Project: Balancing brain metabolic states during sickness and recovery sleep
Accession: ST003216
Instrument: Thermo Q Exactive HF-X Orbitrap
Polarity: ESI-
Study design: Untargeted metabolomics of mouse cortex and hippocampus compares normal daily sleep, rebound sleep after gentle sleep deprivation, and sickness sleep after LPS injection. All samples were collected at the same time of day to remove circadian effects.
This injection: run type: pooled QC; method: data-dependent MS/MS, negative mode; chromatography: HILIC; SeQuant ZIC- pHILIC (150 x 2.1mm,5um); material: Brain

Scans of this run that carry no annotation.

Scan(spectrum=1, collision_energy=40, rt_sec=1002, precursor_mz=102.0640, ms2=[
    (102.0640,999),
    (73.0294,623),
    (84.0454,117),
    (50.9117,83)
])

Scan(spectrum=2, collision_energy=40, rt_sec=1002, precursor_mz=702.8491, ms2=[
    (174.9568,999),
    (156.9461,617),
    (350.9213,251),
    (78.9589,115),
    (641.6224,71),
    (56.9678,58)
])

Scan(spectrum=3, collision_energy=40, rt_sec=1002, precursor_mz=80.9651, ms2=[
    (78.9590,999),
    (80.9653,684),
    (62.9639,44)
])

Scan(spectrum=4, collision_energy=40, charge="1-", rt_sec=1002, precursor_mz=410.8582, ms2=[
    (174.9566,999),
    (156.9460,940),
    (78.9589,277),
    (276.8917,32)
])

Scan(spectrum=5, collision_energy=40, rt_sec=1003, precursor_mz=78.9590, ms2=[
    (78.9590,999),
    (78.9189,6)
])

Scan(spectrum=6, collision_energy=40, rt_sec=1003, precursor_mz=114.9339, ms2=[
    (114.9340,999),
    (71.0503,337),
    (97.9313,246),
    (71.0139,82),
    (97.0296,80)
])

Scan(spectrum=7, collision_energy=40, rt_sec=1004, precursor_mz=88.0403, ms2=[
    (88.0403,999),
    (78.9589,432),
    (80.9632,407)
])

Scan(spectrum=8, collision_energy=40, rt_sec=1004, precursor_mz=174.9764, ms2=[
    (156.9460,999),
    (78.9590,434)
])

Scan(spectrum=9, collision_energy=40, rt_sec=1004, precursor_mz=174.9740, ms2=[
    (156.9460,999),
    (78.9590,449)
])

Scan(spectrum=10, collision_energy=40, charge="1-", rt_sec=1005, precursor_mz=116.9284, ms2=[
    (100.9258,999),
    (109.8011,32),
    (51.4716,30)
])

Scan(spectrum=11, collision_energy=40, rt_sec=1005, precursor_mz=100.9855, ms2=[
    (56.9956,999),
    (57.0344,484),
    (60.9929,421),
    (52.9463,187)
])

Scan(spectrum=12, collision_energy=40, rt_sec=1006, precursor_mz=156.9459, ms2=[
    (78.9590,999),
    (156.9459,861)
])

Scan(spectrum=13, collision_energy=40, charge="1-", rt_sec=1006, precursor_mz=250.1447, ms2=[
    (250.1448,999),
    (78.9589,189),
    (231.8731,169),
    (216.8508,107),
    (178.0507,100),
    (234.1139,33),
    (179.0588,28),
    (218.1197,24),
    (205.1228,19),
    (76.9801,19),
    (235.1220,16)
])

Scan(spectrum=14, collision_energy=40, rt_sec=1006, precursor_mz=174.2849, ms2=[
    (156.9458,999),
    (78.9589,395)
])

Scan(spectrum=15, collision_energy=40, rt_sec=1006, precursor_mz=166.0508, ms2=[
    (166.0538,999),
    (79.9573,474),
    (68.9957,371),
    (150.0091,84),
    (136.0528,56),
    (80.9650,29)
])

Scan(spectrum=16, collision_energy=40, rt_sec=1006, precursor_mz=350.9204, ms2=[
    (174.9566,999),
    (156.9460,755),
    (78.9589,179)
])

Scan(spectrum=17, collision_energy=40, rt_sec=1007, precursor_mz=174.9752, ms2=[
    (156.9460,999),
    (78.9590,413)
])

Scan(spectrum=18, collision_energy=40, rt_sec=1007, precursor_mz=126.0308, ms2=[
    (126.0305,999),
    (126.0561,500),
    (126.0210,232),
    (126.0922,191)
])

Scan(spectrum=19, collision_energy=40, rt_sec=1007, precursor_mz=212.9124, ms2=[
    (78.9589,999),
    (212.9124,222)
])

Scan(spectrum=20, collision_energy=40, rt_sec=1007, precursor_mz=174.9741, ms2=[
    (156.9460,999),
    (78.9589,420)
])

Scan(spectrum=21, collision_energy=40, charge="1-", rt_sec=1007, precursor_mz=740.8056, ms2=[
    (174.9566,999),
    (156.9461,613),
    (350.9200,257),
    (304.2762,79),
    (78.9590,69),
    (307.9471,50),
    (388.8817,49),
    (248.9971,37)
])

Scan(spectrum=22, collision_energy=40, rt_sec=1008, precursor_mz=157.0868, ms2=[
    (78.9590,999)
])

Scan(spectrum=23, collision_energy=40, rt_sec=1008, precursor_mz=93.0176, ms2=[
    (74.9906,999),
    (76.9875,547),
    (73.0114,450),
    (65.0395,312)
])

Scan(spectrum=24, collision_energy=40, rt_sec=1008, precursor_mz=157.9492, ms2=[
    (78.9589,999),
    (157.9495,750),
    (79.9633,84),
    (80.9630,47)
])

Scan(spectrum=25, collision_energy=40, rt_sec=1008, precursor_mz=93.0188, ms2=[
    (74.9907,999),
    (76.9876,584),
    (73.0114,469),
    (65.0395,253)
])

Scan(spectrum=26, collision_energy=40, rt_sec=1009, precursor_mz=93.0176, ms2=[
    (74.9907,999),
    (76.9875,624),
    (73.0114,508),
    (65.0396,250)
])

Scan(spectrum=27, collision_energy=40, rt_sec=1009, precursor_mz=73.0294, ms2=[
    (73.0294,999),
    (72.9931,16),
    (72.9651,8),
    (72.9699,7)
])

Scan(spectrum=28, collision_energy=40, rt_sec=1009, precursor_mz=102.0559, ms2=[
    (102.0557,999),
    (73.0294,273),
    (52.0308,39),
    (65.9835,38),
    (60.0920,36)
])

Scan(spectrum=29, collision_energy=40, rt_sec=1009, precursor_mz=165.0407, ms2=[
    (149.0094,999),
    (121.0294,196),
    (165.0410,195),
    (74.9906,81),
    (79.9572,65),
    (91.0221,55),
    (93.0012,35)
])

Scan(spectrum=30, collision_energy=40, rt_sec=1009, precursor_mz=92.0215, ms2=[
    (75.9901,999),
    (74.9907,307),
    (75.9942,163),
    (92.0216,148),
    (60.9666,59),
    (59.9671,47)
])

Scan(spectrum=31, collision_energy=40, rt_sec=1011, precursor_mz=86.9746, ms2=[
    (78.9589,999)
])

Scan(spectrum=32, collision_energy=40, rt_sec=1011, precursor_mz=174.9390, ms2=[
    (156.9459,999),
    (78.9589,421)
])

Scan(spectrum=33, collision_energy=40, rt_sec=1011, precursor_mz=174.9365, ms2=[
    (156.9459,999),
    (78.9589,412)
])

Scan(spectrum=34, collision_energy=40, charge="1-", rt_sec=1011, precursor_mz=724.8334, ms2=[
    (174.9565,999),
    (156.9460,778),
    (372.8975,311),
    (78.9588,148),
    (228.8764,97),
    (350.9229,62),
    (336.8686,54),
    (304.2735,48),
    (354.8798,40),
    (548.8622,38),
    (65.9795,32),
    (258.8810,31)
])

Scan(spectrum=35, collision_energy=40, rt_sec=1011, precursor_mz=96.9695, ms2=[
    (78.9590,999),
    (96.9696,186)
])

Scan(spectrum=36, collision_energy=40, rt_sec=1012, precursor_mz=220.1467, ms2=[
    (220.1465,999),
    (205.1234,272),
    (148.0531,66),
    (55.0467,15),
    (137.0243,14),
    (55.0387,13),
    (55.0442,12),
    (55.0360,12),
    (105.1082,10),
    (169.0317,10)
])

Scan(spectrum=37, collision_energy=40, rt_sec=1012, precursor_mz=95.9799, ms2=[
    (77.9695,999),
    (78.9590,857),
    (95.9802,425),
    (76.9697,33)
])

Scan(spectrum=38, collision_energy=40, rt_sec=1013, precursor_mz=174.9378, ms2=[
    (156.9460,999),
    (78.9589,411)
])

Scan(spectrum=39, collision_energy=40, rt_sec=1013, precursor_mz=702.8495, ms2=[
    (174.9566,999),
    (156.9460,773),
    (350.9188,409),
    (78.9589,118),
    (374.9227,68),
    (59.0691,62),
    (142.1306,56),
    (355.0139,52),
    (83.9707,49)
])

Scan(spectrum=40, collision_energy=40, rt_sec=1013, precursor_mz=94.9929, ms2=[
    (76.9700,999),
    (78.9590,447),
    (94.9906,293)
])

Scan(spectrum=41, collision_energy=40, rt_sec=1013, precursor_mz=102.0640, ms2=[
    (102.0639,999),
    (73.0295,536),
    (59.9462,90)
])

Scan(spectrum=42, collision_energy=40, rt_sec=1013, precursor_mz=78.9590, ms2=[
    (78.9590,999),
    (78.9187,7)
])

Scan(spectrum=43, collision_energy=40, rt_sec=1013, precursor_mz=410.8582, ms2=[
    (174.9567,999),
    (156.9462,952),
    (78.9591,260),
    (276.8921,47),
    (274.9147,40),
    (214.9376,30)
])

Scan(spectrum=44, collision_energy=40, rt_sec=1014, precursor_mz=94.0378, ms2=[
    (94.0376,999),
    (76.9700,401),
    (78.9589,160),
    (66.0348,100),
    (75.9900,39)
])

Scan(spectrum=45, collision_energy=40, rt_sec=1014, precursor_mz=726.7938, ms2=[
    (374.8694,999),
    (356.8561,461),
    (550.8365,308),
    (278.8689,178),
    (338.8580,162),
    (156.9460,157),
    (78.9591,90),
    (356.8079,74),
    (174.9572,64),
    (319.9858,50),
    (615.0068,50),
    (53.9370,38)
])

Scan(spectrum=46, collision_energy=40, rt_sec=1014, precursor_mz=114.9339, ms2=[
    (114.9339,999),
    (71.0502,369),
    (97.9311,230),
    (97.0292,41)
])

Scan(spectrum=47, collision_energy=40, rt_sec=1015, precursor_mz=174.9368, ms2=[
    (156.9460,999),
    (78.9590,408)
])

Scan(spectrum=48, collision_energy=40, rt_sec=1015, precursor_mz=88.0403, ms2=[
    (88.0404,999),
    (80.9632,525),
    (78.9588,507)
])

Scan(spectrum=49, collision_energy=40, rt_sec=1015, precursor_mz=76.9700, ms2=[
    (76.9700,999),
    (59.9851,82),
    (61.9639,19),
    (59.9669,18)
])

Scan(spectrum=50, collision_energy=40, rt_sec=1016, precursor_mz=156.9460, ms2=[
    (78.9590,999),
    (156.9460,853)
])

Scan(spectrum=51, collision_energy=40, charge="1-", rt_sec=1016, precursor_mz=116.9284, ms2=[
    (100.9258,999),
    (74.0240,37),
    (61.1481,31),
    (90.6670,31)
])

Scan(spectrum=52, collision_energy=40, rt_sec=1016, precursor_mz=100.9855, ms2=[
    (56.9955,999),
    (60.9929,516),
    (57.0342,459)
])

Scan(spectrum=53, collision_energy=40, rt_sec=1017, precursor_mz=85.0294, ms2=[
    (85.0294,999),
    (57.0342,58)
])

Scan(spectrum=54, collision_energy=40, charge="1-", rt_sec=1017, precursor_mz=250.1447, ms2=[
    (250.1449,999),
    (78.9590,191),
    (231.8745,177),
    (216.8509,98),
    (178.0504,93),
    (179.0589,38),
    (231.0997,37),
    (244.8579,36),
    (218.1188,24),
    (137.0245,19),
    (127.0731,17),
    (140.1402,14),
    (61.9282,13)
])

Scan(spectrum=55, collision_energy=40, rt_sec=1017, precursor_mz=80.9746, ms2=[
    (80.9745,999),
    (78.9590,957),
    (62.9638,58)
])

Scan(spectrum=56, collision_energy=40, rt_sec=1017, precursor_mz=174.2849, ms2=[
    (156.9459,999),
    (78.9589,405)
])

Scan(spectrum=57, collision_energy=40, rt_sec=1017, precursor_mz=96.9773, ms2=[
    (78.9590,999),
    (96.9772,32)
])

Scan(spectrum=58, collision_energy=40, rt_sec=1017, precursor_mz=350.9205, ms2=[
    (174.9566,999),
    (156.9460,734),
    (78.9589,191)
])

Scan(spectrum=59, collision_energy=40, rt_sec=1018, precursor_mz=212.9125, ms2=[
    (78.9590,999),
    (212.9126,227)
])

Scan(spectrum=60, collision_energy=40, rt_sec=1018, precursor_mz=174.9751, ms2=[
    (156.9460,999),
    (78.9590,405)
])

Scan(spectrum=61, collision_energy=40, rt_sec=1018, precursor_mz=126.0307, ms2=[
    (126.0308,999),
    (55.0298,178)
])

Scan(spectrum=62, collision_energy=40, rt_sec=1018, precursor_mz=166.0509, ms2=[
    (166.0538,999),
    (79.9573,497),
    (68.9957,316),
    (150.0091,91),
    (136.0528,57),
    (80.9649,31)
])

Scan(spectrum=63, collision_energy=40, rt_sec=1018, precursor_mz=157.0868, ms2=[
    (78.9590,999)
])

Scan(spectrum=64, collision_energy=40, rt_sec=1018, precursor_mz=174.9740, ms2=[
    (156.9460,999),
    (78.9590,427)
])

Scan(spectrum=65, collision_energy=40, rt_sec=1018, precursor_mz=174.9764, ms2=[
    (156.9460,999),
    (78.9590,402)
])

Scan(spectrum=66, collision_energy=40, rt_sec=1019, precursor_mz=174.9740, ms2=[
    (156.9460,999),
    (78.9590,417)
])

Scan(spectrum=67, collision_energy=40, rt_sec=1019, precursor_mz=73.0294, ms2=[
    (73.0294,999),
    (71.0138,8)
])

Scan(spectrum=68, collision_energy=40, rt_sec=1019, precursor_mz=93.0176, ms2=[
    (74.9907,999),
    (76.9876,525),
    (73.0115,395),
    (65.0396,279)
])

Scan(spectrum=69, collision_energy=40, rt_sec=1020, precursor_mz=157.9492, ms2=[
    (78.9589,999),
    (157.9495,748),
    (79.9630,95),
    (80.9631,67)
])

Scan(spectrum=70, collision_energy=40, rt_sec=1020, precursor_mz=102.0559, ms2=[
    (102.0559,999),
    (73.0294,346),
    (84.0455,78)
])

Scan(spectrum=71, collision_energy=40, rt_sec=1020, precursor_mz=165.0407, ms2=[
    (149.0093,999),
    (165.0409,204),
    (121.0294,172),
    (74.9906,74),
    (79.9572,63),
    (91.0219,44)
])

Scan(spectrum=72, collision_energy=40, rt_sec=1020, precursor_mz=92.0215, ms2=[
    (75.9901,999),
    (74.9906,230),
    (75.9942,153),
    (92.0213,113),
    (65.0142,59),
    (60.9667,49),
    (59.9671,49)
])

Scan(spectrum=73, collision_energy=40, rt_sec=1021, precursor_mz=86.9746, ms2=[
    (78.9590,999)
])

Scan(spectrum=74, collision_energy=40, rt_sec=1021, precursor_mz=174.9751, ms2=[
    (156.9459,999),
    (78.9589,429)
])

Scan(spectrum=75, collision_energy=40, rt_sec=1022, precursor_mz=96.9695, ms2=[
    (78.9589,999),
    (96.9695,187)
])

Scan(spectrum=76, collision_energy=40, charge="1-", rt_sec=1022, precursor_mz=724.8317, ms2=[
    (174.9565,999),
    (156.9458,684),
    (372.8965,342),
    (336.8685,98),
    (78.9591,84),
    (350.9198,78),
    (548.8564,63),
    (354.8794,62),
    (258.8830,40),
    (304.2695,40),
    (418.3927,31)
])

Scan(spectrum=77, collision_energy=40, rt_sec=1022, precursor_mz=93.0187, ms2=[
    (74.9906,999),
    (76.9876,619),
    (73.0115,389),
    (65.0395,253)
])

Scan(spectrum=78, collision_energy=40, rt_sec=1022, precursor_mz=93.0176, ms2=[
    (74.9907,999),
    (76.9876,580),
    (73.0114,352),
    (65.0394,340)
])

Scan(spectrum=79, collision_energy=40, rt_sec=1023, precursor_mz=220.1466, ms2=[
    (220.1472,999),
    (205.1232,289),
    (148.0526,69),
    (55.0443,16),
    (55.0468,12),
    (77.0941,11)
])

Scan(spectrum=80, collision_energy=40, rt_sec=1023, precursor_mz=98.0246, ms2=[
    (98.0246,999),
    (70.0296,73),
    (93.5746,17),
    (69.3716,16)
])

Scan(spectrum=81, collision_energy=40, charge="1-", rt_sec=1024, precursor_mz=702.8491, ms2=[
    (174.9566,999),
    (156.9460,585),
    (350.9207,417),
    (78.9587,77),
    (658.2002,43),
    (94.9849,37)
])

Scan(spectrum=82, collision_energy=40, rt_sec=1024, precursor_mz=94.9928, ms2=[
    (76.9699,999),
    (78.9589,451),
    (94.9904,307)
])

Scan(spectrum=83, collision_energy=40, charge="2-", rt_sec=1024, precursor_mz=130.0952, ms2=[
    (130.0958,999),
    (235.3435,125),
    (95.4769,111),
    (103.3370,105),
    (58.1055,88)
])

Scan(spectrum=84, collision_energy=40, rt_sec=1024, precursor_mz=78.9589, ms2=[
    (78.9590,999),
    (78.9188,7)
])

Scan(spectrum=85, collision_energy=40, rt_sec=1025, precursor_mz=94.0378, ms2=[
    (94.0379,999),
    (76.9699,465),
    (78.9589,151),
    (66.0348,86),
    (75.9902,18),
    (74.0111,17)
])

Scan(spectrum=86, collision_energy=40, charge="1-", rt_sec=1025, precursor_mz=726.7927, ms2=[
    (374.8685,999),
    (356.8564,393),
    (278.8676,197),
    (550.8331,185),
    (338.8579,139),
    (156.9456,137),
    (228.2219,128),
    (78.9587,105),
    (174.9562,69),
    (276.8895,68),
    (60.0253,33),
    (139.1204,32),
    (516.5435,31),
    (493.7782,31)
])

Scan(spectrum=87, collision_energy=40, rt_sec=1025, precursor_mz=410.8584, ms2=[
    (156.9461,999),
    (174.9566,948),
    (78.9590,236),
    (196.9268,46),
    (399.7551,41),
    (78.9634,39),
    (79.0870,38)
])

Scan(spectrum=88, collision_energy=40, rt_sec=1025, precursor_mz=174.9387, ms2=[
    (156.9460,999),
    (78.9589,390)
])

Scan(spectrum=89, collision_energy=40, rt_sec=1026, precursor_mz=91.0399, ms2=[
    (74.9906,999),
    (59.9670,56)
])

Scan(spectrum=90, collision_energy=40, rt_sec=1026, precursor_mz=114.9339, ms2=[
    (114.9340,999),
    (71.0501,343),
    (97.9311,225),
    (71.0139,68),
    (75.9534,48)
])

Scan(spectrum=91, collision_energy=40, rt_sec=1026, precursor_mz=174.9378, ms2=[
    (156.9460,999),
    (78.9590,429)
])
